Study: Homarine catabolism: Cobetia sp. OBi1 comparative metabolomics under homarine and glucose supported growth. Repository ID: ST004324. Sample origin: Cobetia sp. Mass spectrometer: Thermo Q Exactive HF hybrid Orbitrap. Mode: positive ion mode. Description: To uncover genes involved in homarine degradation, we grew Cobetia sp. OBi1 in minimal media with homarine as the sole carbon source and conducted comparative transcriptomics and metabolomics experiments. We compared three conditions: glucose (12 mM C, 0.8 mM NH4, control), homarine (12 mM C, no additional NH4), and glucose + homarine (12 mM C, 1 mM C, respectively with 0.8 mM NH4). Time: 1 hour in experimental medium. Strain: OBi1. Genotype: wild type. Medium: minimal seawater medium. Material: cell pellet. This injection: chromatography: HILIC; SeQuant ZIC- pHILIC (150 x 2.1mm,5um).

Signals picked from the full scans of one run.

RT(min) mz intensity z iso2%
5.11 96.056 6.0e4 - -
5.11 384.979 3.8e4 - -
5.11 335.978 3.1e4 - -
5.11 357.968 3.1e4 - -
5.12 149.014 9.3e4 - -
5.12 411.990 9.3e4 - -
5.12 147.984 3.5e4 - -
5.12 680.481 2.8e4 - -
5.12 275.278 2.6e4 - -
5.14 138.205 3.9e4 - -
5.15 398.994 8.4e4 - -
5.15 69.045 4.8e4 - -
5.24 106.053 7.1e4 - -
5.27 124.087 1.1e5 - -
5.27 241.004 9.9e4 - -
5.31 313.059 1.1e5 - -
5.31 252.171 7.8e4 - -
5.47 268.166 1.1e5 - -
5.47 84.058 1.0e5 - -
5.49 80.050 1.1e5 - -
5.58 71.061 9.9e4 - -
5.71 252.171 1.1e5 - -
5.85 60.045 1.1e5 - -
5.85 200.133 1.1e5 - -
5.91 91.030 9.1e4 - -
5.94 90.092 8.3e4 - -
5.95 195.028 8.6e4 - -
6.02 138.011 9.4e4 - -
6.02 116.047 9.0e4 - -
6.02 290.269 7.4e4 - -
6.03 60.058 4.7e4 - -
6.05 84.058 7.6e4 - -
6.06 85.077 8.9e4 - -
6.06 227.265 6.9e4 - -
6.09 138.474 7.2e4 - -
6.09 88.113 6.6e4 - -
6.11 73.040 2.7e4 - -
6.13 88.096 2.2e4 - -
6.14 411.990 9.3e4 - -
6.14 84.058 6.3e4 - -
6.14 237.912 5.5e4 - -
6.14 400.993 4.8e4 - -
6.14 492.325 4.4e4 - -
6.14 357.968 3.9e4 - -
6.14 442.869 1.8e4 - -
6.17 110.072 9.3e4 - -
6.17 125.083 5.8e4 - -
6.17 159.149 5.7e4 - -
6.17 137.937 5.0e4 - -
6.17 109.076 4.1e4 - -
6.17 120.081 3.6e4 - -
6.17 164.007 3.4e4 - -
6.17 195.123 2.9e4 - -
6.17 103.087 2.7e4 - -
6.17 391.285 2.3e4 - -
6.19 151.012 4.6e4 - -
6.19 338.057 4.2e4 - -
6.19 460.270 2.4e4 - -
6.20 149.014 1.1e5 - -
6.20 398.994 7.1e4 - -
6.20 272.970 5.6e4 - -
6.20 261.122 4.4e4 - -
6.20 202.181 2.6e4 - -
6.22 355.935 1.1e5 - -
6.22 284.197 1.0e5 - -
6.22 246.243 3.6e4 - -
6.22 324.846 2.1e4 - -
6.22 438.379 1.7e4 - -
6.22 359.966 1.7e4 - -
6.22 241.060 1.7e4 - -
6.23 358.202 2.6e4 - -
6.23 335.979 2.2e4 - -
6.23 142.123 2.1e4 - -
6.23 313.176 1.8e4 - -
6.23 123.056 1.8e4 - -
6.23 140.011 1.6e4 - -
6.23 291.273 1.4e4 - -
6.23 456.027 1.4e4 - -
6.25 324.077 3.9e4 - -
6.25 103.956 3.4e4 - -
6.25 93.041 3.0e4 - -
6.25 708.512 2.9e4 - -
6.25 383.115 2.9e4 - -
6.25 288.290 2.2e4 - -
6.25 158.137 1.8e4 - -
6.25 474.894 1.4e4 - -
6.25 155.118 1.4e4 - -
6.25 482.406 1.3e4 - -
6.25 384.404 1.2e4 - -
6.27 124.087 8.2e4 - -
6.27 108.081 2.9e4 - -
6.27 268.155 2.4e4 - -
6.27 286.213 2.1e4 - -
6.28 204.044 4.9e4 - -
6.28 187.108 2.3e4 - -
6.28 109.102 1.8e4 - -
6.28 493.328 1.3e4 - -
6.28 237.947 1.1e4 - -
6.30 116.107 9.8e4 - -
6.30 384.979 3.6e4 - -
